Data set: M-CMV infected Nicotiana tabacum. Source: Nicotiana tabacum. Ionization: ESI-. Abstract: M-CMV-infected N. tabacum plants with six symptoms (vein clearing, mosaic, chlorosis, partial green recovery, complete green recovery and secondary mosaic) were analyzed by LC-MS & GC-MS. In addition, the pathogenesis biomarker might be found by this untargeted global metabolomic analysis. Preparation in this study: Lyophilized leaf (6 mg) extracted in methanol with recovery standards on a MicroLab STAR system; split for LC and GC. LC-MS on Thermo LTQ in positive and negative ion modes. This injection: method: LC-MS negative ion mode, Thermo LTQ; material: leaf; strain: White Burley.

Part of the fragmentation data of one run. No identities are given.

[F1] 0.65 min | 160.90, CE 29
<mzs>116.69</mzs>
<intensities>100</intensities>

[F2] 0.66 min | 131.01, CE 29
<mzs>61.79 85.83 112.78 130.80</mzs>
<intensities>3 1 6 100</intensities>

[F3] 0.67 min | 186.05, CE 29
<mzs>89.90 90.78 91.78 92.85 115.93 116.90 121.86 122.82 123.83 124.96 134.96 135.84 145.89 146.87 147.96 148.99 153.99 154.95 155.94 165.82 166.82 167.85</mzs>
<intensities>8 17 26 24 17 13 13 15 66 7 10 7 12 43 51 14 6 10 5 27 100 62</intensities>

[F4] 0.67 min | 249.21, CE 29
<mzs>125.04 137.00 144.92 146.87 149.95 163.90 165.02 172.97 184.75 186.03 188.01 200.92 203.70 204.95 211.00 213.01 215.01 216.04 216.94 220.04 229.88 230.82</mzs>
<intensities>10 23 16 9 8 10 15 10 8 8 10 8 7 18 10 13 10 100 16 12 14 34</intensities>

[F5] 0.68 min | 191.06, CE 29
<mzs>128.73 146.80</mzs>
<intensities>100 8</intensities>

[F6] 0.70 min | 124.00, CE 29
<mzs>61.69 79.52 104.80 123.84</mzs>
<intensities>100 71 8 10</intensities>

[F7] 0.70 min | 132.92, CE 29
<mzs>87.84 114.80 132.76</mzs>
<intensities>1 19 100</intensities>

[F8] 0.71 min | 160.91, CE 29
<mzs>116.77</mzs>
<intensities>100</intensities>

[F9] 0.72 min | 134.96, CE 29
<mzs>74.70 88.86 90.79 115.80 116.69 134.84</mzs>
<intensities>6 8 49 9 20 100</intensities>

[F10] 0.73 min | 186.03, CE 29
<mzs>89.83 90.92 91.97 92.84 100.82 115.85 116.97 121.86 122.94 123.75 124.94 135.02 140.99 146.09 146.89 147.84 148.94 154.92 165.47 166.27 167.04 167.87</mzs>
<intensities>8 16 19 19 10 11 9 11 14 42 7 10 8 12 44 41 11 7 14 39 100 59</intensities>

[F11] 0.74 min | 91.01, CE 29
<mzs>58.89 70.81 72.93 88.68 90.74</mzs>
<intensities>1 2 1 2 100</intensities>

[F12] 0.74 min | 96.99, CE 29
<mzs>52.78 96.64</mzs>
<intensities>2 100</intensities>

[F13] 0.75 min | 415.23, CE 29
<mzs>124.84 130.83 142.94 148.96 160.88 178.89 180.03 220.93 235.10 236.14 253.04 253.95 262.57 263.18 287.08 305.12 323.14 340.78 397.08</mzs>
<intensities>13 8 37 7 31 95 5 15 100 6 70 5 5 19 29 50 25 5 33</intensities>

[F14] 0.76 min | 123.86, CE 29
<mzs>61.60 79.02 79.67 123.93</mzs>
<intensities>100 10 64 18</intensities>

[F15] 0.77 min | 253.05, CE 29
<mzs>88.79 100.84 112.83 118.73 130.95 142.88 160.92 178.88</mzs>
<intensities>18 22 29 17 8 26 100 45</intensities>

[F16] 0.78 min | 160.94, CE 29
<mzs>116.73</mzs>
<intensities>100</intensities>

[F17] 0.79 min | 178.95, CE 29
<mzs>88.86 118.89 134.74 142.78 160.88</mzs>
<intensities>9 7 100 14 30</intensities>

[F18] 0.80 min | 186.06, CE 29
<mzs>90.00 90.77 91.73 92.86 100.80 115.86 116.74 121.92 122.85 123.96 124.98 134.79 140.81 145.90 146.98 148.03 149.00 154.97 165.75 166.78 167.93 168.96</mzs>
<intensities>9 13 25 21 10 16 12 15 14 52 29 8 21 12 48 42 17 10 33 100 96 9</intensities>

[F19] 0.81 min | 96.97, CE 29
<mzs>52.82 96.78</mzs>
<intensities>3 100</intensities>

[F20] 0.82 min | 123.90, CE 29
<mzs>61.75 79.66 123.83</mzs>
<intensities>100 72 10</intensities>

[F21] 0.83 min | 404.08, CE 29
<mzs>218.14 222.99 229.80 230.77 242.17 265.14 282.31 283.12 324.66 331.07 341.16 342.56 343.57 355.18 359.35 372.81 377.03 378.95 382.04 385.55 386.22 394.06</mzs>
<intensities>15 17 16 25 75 24 29 100 39 18 99 52 74 19 36 44 42 38 22 17 29 67</intensities>

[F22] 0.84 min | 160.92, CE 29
<mzs>116.76</mzs>
<intensities>100</intensities>

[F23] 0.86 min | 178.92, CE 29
<mzs>118.82 134.79 142.83 160.82</mzs>
<intensities>5 100 7 14</intensities>

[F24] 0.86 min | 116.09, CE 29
<mzs>115.01 115.87</mzs>
<intensities>18 100</intensities>

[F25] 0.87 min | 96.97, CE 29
<mzs>52.73 96.66</mzs>
<intensities>3 100</intensities>

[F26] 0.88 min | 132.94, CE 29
<mzs>114.85 132.80</mzs>
<intensities>35 100</intensities>

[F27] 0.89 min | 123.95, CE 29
<mzs>61.80 79.65 104.95 123.88</mzs>
<intensities>100 77 4 11</intensities>

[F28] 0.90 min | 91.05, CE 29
<mzs>90.24 90.94</mzs>
<intensities>42 100</intensities>

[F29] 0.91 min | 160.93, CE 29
<mzs>116.70</mzs>
<intensities>100</intensities>

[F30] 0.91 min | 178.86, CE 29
<mzs>88.79 118.83 134.65 142.91 160.93</mzs>
<intensities>7 6 100 12 20</intensities>

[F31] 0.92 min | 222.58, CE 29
<mzs>178.08 178.70 199.92 204.01 204.83 208.77 222.90</mzs>
<intensities>16 100 12 5 13 16 22</intensities>

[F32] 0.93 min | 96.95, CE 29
<mzs>52.72 96.70</mzs>
<intensities>2 100</intensities>

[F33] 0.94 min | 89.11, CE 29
<mzs>70.88 88.79</mzs>
<intensities>1 100</intensities>

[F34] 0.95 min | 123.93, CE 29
<mzs>61.76 79.59 104.86 123.80</mzs>
<intensities>100 79 7 10</intensities>

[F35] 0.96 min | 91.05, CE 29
<mzs>89.98 90.87</mzs>
<intensities>14 100</intensities>

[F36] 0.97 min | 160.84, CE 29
<mzs>116.77</mzs>
<intensities>100</intensities>

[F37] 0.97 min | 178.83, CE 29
<mzs>88.72 133.94 134.83 142.96 160.89</mzs>
<intensities>5 5 100 10 21</intensities>

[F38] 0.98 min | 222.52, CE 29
<mzs>178.17 178.83 200.00 204.92 208.83 209.83 222.76</mzs>
<intensities>32 100 7 16 16 6 26</intensities>

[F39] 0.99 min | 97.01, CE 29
<mzs>52.77 96.74</mzs>
<intensities>2 100</intensities>

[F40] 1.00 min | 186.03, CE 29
<mzs>72.87 90.79 91.82 92.82 115.88 116.76 121.98 122.85 123.91 124.91 134.99 140.84 144.95 145.98 146.84 147.98 148.88 154.97 165.84 166.80 167.91 168.91</mzs>
<intensities>7 12 24 15 14 11 16 18 44 31 14 35 30 14 46 39 10 7 33 100 64 10</intensities>

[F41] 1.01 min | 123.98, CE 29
<mzs>61.72 78.93 79.63 104.83 123.92</mzs>
<intensities>100 13 70 7 14</intensities>

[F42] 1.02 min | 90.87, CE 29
<mzs>88.89 90.71</mzs>
<intensities>1 100</intensities>

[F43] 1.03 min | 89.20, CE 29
<mzs>87.99 88.83</mzs>
<intensities>24 100</intensities>

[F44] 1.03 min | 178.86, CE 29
<mzs>88.92 90.84 118.86 134.67 142.82 160.92</mzs>
<intensities>7 5 7 100 10 23</intensities>

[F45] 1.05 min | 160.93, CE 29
<mzs>100.80 116.59 130.95 132.89</mzs>
<intensities>5 100 4 4</intensities>

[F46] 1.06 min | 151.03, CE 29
<mzs>99.93 150.87</mzs>
<intensities>4 100</intensities>

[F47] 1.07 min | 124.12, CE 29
<mzs>61.69 78.67 79.65 123.85</mzs>
<intensities>100 5 73 12</intensities>

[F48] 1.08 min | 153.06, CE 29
<mzs>50.65 51.77 99.78 100.94 132.93 152.91</mzs>
<intensities>22 45 10 10 3 100</intensities>

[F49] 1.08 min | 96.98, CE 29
<mzs>52.79 96.83</mzs>
<intensities>3 100</intensities>

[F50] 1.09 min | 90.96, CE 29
<mzs>88.84 90.74</mzs>
<intensities>1 100</intensities>

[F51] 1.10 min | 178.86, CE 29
<mzs>134.71 142.86 160.91 178.83</mzs>
<intensities>100 6 13 5</intensities>

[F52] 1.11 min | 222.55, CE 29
<mzs>178.61 208.81 209.67</mzs>
<intensities>100 9 8</intensities>

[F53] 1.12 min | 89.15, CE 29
<mzs>87.88 88.81</mzs>
<intensities>25 100</intensities>

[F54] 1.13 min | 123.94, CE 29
<mzs>61.77 79.69 104.98 123.89</mzs>
<intensities>100 82 5 16</intensities>

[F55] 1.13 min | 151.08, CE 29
<mzs>50.69 88.17 88.89 98.79 99.81 100.77 106.85 118.87 121.96 123.91 131.46 132.27 132.94 151.04</mzs>
<intensities>1 1 1 4 21 2 2 5 8 2 3 1 6 100</intensities>

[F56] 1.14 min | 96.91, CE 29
<mzs>52.74 96.63</mzs>
<intensities>3 100</intensities>

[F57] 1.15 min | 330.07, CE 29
<mzs>226.01 270.03 271.06</mzs>
<intensities>9 100 10</intensities>

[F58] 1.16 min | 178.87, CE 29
<mzs>118.67 134.72 142.87 160.90</mzs>
<intensities>6 100 9 22</intensities>

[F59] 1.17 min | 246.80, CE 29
<mzs>160.95 203.04</mzs>
<intensities>35 100</intensities>

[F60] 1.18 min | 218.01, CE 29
<mzs>120.84</mzs>
<intensities>100</intensities>

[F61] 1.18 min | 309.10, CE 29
<mzs>100.88 112.89 114.74 118.76 119.92 128.92 130.92 131.98 142.78 146.93 148.73 160.78 179.00 219.04 264.91 290.25 291.05 292.05 299.17 299.82</mzs>
<intensities>60 54 5 100 4 67 22 5 39 6 13 14 25 5 6 7 6 9 7 7</intensities>

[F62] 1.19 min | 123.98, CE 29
<mzs>61.79 78.92 79.67 104.91 123.75</mzs>
<intensities>100 11 69 6 16</intensities>

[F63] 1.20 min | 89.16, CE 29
<mzs>87.81 88.68</mzs>
<intensities>16 100</intensities>
